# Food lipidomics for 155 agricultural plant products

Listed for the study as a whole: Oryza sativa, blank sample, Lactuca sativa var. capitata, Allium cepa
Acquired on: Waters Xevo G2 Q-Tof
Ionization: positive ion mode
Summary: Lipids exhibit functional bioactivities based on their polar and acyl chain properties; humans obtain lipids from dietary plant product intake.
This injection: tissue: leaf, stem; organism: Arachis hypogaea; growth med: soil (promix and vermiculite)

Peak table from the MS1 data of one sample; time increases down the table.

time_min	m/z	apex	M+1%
8.85	720.653	8.0e2	-
8.85	188.955	7.4e2	-
8.85	707.641	6.2e2	-
8.85	1007.838	6.0e2	49
8.85	301.208	5.2e2	-
8.85	845.696	4.6e2	-
8.85	869.764	4.3e2	-
8.85	777.744	3.9e2	-
8.85	891.812	8.0e2	77
8.85	914.802	6.2e2	-
8.85	171.151	6.0e2	-
8.85	776.729	5.7e2	-
8.85	563.547	4.8e2	-
8.85	929.849	4.4e2	-
8.85	880.814	3.3e2	-
8.86	1216.400	3.7e2	-
8.86	673.480	3.3e2	-
8.87	147.932	1.2e3	-
8.87	955.840	7.8e2	-
8.87	747.688	6.6e2	-
8.87	718.544	5.1e2	-
8.87	992.847	4.9e2	-
8.87	1217.377	4.8e2	-
8.87	888.793	4.4e2	-
8.88	410.384	1.2e3	-
8.88	852.797	9.0e2	-
8.88	918.853	6.5e2	-
8.88	1218.381	6.4e2	-
8.88	1219.400	6.1e2	54
8.88	879.810	5.5e2	-
8.88	207.164	5.1e2	-
8.88	562.517	4.6e2	-
8.89	545.510	1.7e3	-
8.89	704.621	7.2e2	-
8.89	338.345	3.8e2	-
8.89	756.559	3.8e2	-
8.89	780.552	3.5e2	-
8.89	395.369	1.6e3	34
8.89	410.389	1.4e3	19
8.89	537.442	7.2e2	-
8.89	704.640	5.7e2	-
8.89	575.501	4.9e2	-
8.89	698.684	4.6e2	-
8.89	892.804	3.8e2	-
8.89	848.783	3.8e2	-
8.89	714.481	3.4e2	-
8.90	832.780	6.2e2	-
8.90	217.195	5.5e2	-
8.90	796.729	4.7e2	-
8.90	980.843	3.8e2	-
8.90	155.117	3.7e2	-
8.90	391.290	1.7e3	-
8.90	966.828	1.3e3	-
8.90	149.024	1.2e3	-
8.90	871.575	1.1e3	-
8.90	111.090	7.7e2	-
8.90	992.875	6.8e2	-
8.90	825.783	4.5e2	-
8.90	943.830	4.2e2	-
8.90	705.628	3.7e2	-
8.92	690.494	1.4e3	-
8.92	1001.905	5.7e2	-
8.93	993.883	6.5e2	-
8.93	894.550	5.0e2	-
8.93	708.660	4.8e2	-
8.93	423.400	4.7e2	-
8.93	1000.885	4.6e2	-
8.93	715.511	3.4e2	-
8.94	391.284	1.9e3	-
8.94	904.825	1.7e3	-
8.94	881.752	1.1e3	72
8.94	943.838	8.4e2	-
8.94	839.790	7.0e2	-
8.94	905.840	7.0e2	-
8.94	139.125	6.4e2	-
8.94	880.837	4.3e2	-
8.95	427.383	7.6e2	-
8.95	905.817	6.8e2	47
8.95	945.842	6.2e2	78
8.95	1032.951	3.8e2	-
8.96	147.932	1.0e3	-
8.96	811.803	1.0e3	-
8.96	944.861	7.6e2	-
8.96	802.758	4.4e2	-
8.96	411.384	3.8e2	-
8.96	891.823	3.8e2	-
8.96	666.616	3.4e2	-
8.96	1000.893	3.4e2	-
8.96	429.370	3.2e2	-
8.97	838.779	1.3e3	-
8.97	188.959	9.5e2	-
8.97	369.351	6.5e2	-
8.97	392.289	5.3e2	-
8.97	695.473	3.8e2	-
8.99	943.854	7.9e2	-
8.99	733.654	6.9e2	-
8.99	716.534	5.3e2	-
8.99	781.503	5.0e2	-
8.99	167.034	4.3e2	-
8.99	721.673	4.0e2	-
